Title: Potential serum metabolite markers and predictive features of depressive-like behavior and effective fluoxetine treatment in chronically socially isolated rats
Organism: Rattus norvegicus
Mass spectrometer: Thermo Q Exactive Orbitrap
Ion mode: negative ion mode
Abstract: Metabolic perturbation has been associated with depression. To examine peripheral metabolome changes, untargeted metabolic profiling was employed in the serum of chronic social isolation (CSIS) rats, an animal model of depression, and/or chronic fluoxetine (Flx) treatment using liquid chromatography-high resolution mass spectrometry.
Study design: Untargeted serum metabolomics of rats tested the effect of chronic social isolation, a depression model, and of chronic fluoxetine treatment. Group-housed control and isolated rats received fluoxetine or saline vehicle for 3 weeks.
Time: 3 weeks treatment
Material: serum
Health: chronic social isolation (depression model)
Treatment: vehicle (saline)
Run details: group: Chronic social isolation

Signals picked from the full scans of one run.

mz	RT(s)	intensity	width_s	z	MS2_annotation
71.0139	606	1.8e7	10	1
161.0466	606	1.8e7	16	1
119.0362	606	1.6e7	13	1
101.0254	606	1.2e7	16	1
143.0360	606	9.6e6	13	1
269.0877	606	7.5e6	16	1
87.0093	606	4.6e6	29	1
149.0465	606	3.5e6	19	1
359.1195	606	2.4e6	10	-
85.0299	606	2.1e6	10	1
405.1249	606	1.1e6	10	-
125.0256	606	6.7e5	16	-
95.0146	606	6.6e5	16	-
342.1403	606	6.4e5	13	-
89.0250	610	9.2e7	29	1
182.0467	610	1.5e6	10	-
225.0713	610	1.1e6	16	-
165.0413	610	1.0e6	13	-
179.0636	610	7.2e5	19	-
342.0829	610	6.8e5	16	-
177.0413	610	5.7e5	33	-
91.0043	613	2.2e6	19	-
242.0520	613	1.3e6	22	1
207.0515	613	1.3e6	45	1
61.9882	613	1.2e6	23	-
212.0240	613	8.4e5	10	-
105.0205	613	7.6e5	26	-
294.1193	613	7.0e5	10	-
135.0312	616	1.3e7	33	1
133.0155	616	2.1e6	19	1
114.0573	616	1.5e6	13	-
147.0310	616	8.5e5	16	1	C5H7O5-
75.0089	616	8.4e5	13	-
275.0539	616	7.9e5	10	1
92.0351	616	7.6e5	39	-
149.9955	616	6.2e5	81	1
126.9372	616	5.4e5	48	-
231.9319	619	2.4e6	29	-
160.8430	619	1.1e6	13	-
162.8401	619	9.5e5	13	-
103.0411	619	7.4e5	62	-
89.0250	623	5.7e7	46	1
87.0094	623	2.3e6	59	-
132.8691	623	5.9e5	20	-
91.0043	629	1.9e6	13	-
112.9870	629	1.8e6	49	-
134.8959	629	1.3e6	10	-
243.9680	632	2.3e6	13	-
100.9346	632	1.7e6	10	-
144.9245	632	1.1e6	13	-
116.9299	632	1.1e6	17	-
115.9220	632	1.1e6	13	-
289.9734	632	7.9e5	13	1
75.0089	632	6.9e5	26	-
99.9267	632	6.8e5	13	-
206.1039	646	3.2e6	13	1
457.9875	646	8.4e5	10	-
146.0833	646	7.5e5	13	-
290.0647	646	7.3e5	10	-
541.9485	646	7.0e5	10	-
128.9609	649	9.8e7	13	1
296.8822	649	1.3e7	13	1
380.8438	649	1.1e7	13	1
464.8048	649	7.8e6	13	1
212.9216	649	7.4e6	13	1
548.7660	649	5.4e6	13	1
632.7280	649	3.5e6	13	1
716.6894	649	2.4e6	13	1
91.0043	649	2.2e6	26	-
800.6512	649	1.4e6	13	1
172.9865	649	1.3e6	20	1
112.9870	662	1.8e6	20	-
92.0351	669	6.4e5	13	-
124.0086	672	2.0e8	13	1
249.0221	672	1.1e7	10	-
130.0520	672	3.9e6	13	1
125.0079	672	1.6e6	13	-
79.9576	672	1.3e6	13	-
271.0038	672	1.2e6	13	-
125.0056	672	7.8e5	16	-
286.9778	672	7.0e5	10	-
191.9955	672	6.9e5	13	-
89.0250	675	5.3e7	23	1
387.1144	675	1.1e7	13	1	C13H23O13-
466.1233	675	8.6e6	10	1
341.1087	675	3.9e6	13	-
165.0412	675	2.2e6	13	1
217.1196	675	2.1e6	10	-
133.0154	675	1.2e6	16	1
231.9318	675	1.2e6	13	-
149.0465	675	8.9e5	16	-
147.0310	675	6.0e5	13	-
160.0624	675	5.5e5	19	-
118.0523	678	1.0e8	13	1
135.0311	678	9.7e6	13	1
123.0627	678	4.1e6	13	-
173.0937	678	1.8e6	10	-
88.0409	678	1.7e6	10	1
195.0515	678	8.1e5	13	-	C6H11O7-
75.0089	678	6.9e5	42	1
89.0250	682	5.1e7	19	1
186.0390	682	3.3e6	13	1
225.0620	682	3.0e6	13	1
74.0249	682	2.4e6	19	-
174.0972	682	5.5e5	13	-
198.0502	685	1.7e7	13	-
130.0633	685	1.2e7	9	-
241.0808	685	1.4e6	10	-
112.9923	688	7.3e5	26	-
157.0128	691	3.1e6	39	1
112.9903	691	1.1e6	36	-
602.9132	691	8.1e5	23	1
589.3992	691	6.4e5	19	-
663.8930	691	6.0e5	16	-
112.9870	694	2.0e8	36	1
316.9479	694	4.9e7	29	1
248.9606	694	4.7e7	29	1
384.9356	694	3.9e7	26	1
452.9230	694	3.5e7	26	1
180.9739	694	3.4e7	29	1
520.9101	694	2.9e7	26	1
588.8978	694	2.7e7	23	1
656.8855	694	2.2e7	23	1
724.8731	694	1.7e7	19	1
792.8605	694	1.0e7	19	1
690.8793	694	6.1e6	19	1
758.8668	694	5.5e6	19	1
622.8917	694	4.7e6	19	1
860.8480	694	3.5e6	19	1
826.8541	694	2.4e6	19	1
725.3748	694	1.8e6	19	2
759.3686	694	1.6e6	16	2
657.3870	694	1.5e6	19	1
691.3810	694	1.5e6	19	2
793.3622	694	1.4e6	16	2
65.4352	694	1.3e6	16	-
623.3935	694	1.0e6	23	2
466.9380	694	8.2e5	26	1
534.9253	694	7.6e5	26	1
827.3555	694	7.5e5	19	-
731.8808	694	6.9e5	16	-
398.9509	694	6.3e5	26	1
554.9037	694	6.3e5	23	-
80.5443	694	5.9e5	16	-
330.9634	694	5.8e5	26	-
670.9013	694	5.6e5	26	1
697.8869	694	5.4e5	20	-
112.9911	698	1.3e6	32	-
112.9817	698	5.9e5	26	-
360.9741	698	5.6e5	32	-
786.3879	701	8.2e5	10	-
146.0469	704	8.6e6	13	1
236.0155	704	6.3e6	13	-
304.0026	704	3.7e6	13	-
168.0287	704	3.4e6	13	-
371.9899	704	2.7e6	13	-
91.0043	704	2.5e6	52	-
214.0338	704	2.4e6	13	-
439.9774	704	2.1e6	13	-
507.9646	704	2.0e6	13	-
643.9403	704	1.6e6	10	-
575.9523	704	1.6e6	13	-
711.9277	704	1.1e6	13	-
779.9151	704	9.4e5	10	-
128.0365	704	9.3e5	13	-
718.4006	704	8.7e5	13	-
752.3945	704	8.3e5	10	-
650.4129	704	7.8e5	13	-
684.4071	704	7.6e5	13	-
89.0250	711	4.5e7	13	-
349.0241	717	7.3e6	10	1
417.0116	717	5.2e6	13	-
484.9988	717	3.3e6	13	-
225.0621	717	3.2e6	13	1
552.9861	717	2.3e6	13	-
517.0747	717	1.9e6	10	-
585.0625	717	1.4e6	10	-
145.0630	720	1.8e8	13	1	C5H9N2O3-
213.0499	720	4.3e7	13	1
313.1130	720	2.1e7	13	-
127.0526	720	1.4e7	13	-
281.0366	720	8.5e6	13	1
128.0366	720	7.8e6	13	1
449.0876	720	3.3e6	13	-
257.0756	720	1.4e6	13	-
146.0601	720	1.3e6	10	-
161.0465	720	7.0e5	138	-
89.0250	724	4.8e7	23	-
232.0263	724	8.2e5	13	-
164.0397	727	2.8e6	13	-
199.0342	730	1.6e6	13	-
193.0359	730	7.8e5	20	1
92.0351	730	7.5e5	26	-
104.0364	733	5.0e7	10	1
131.0474	733	1.8e7	13	1
172.0236	733	4.7e6	13	1
231.0600	733	3.9e6	13	-
74.0249	733	2.9e6	13	-
258.0705	733	1.7e6	10	-
108.0436	733	1.6e6	13	-
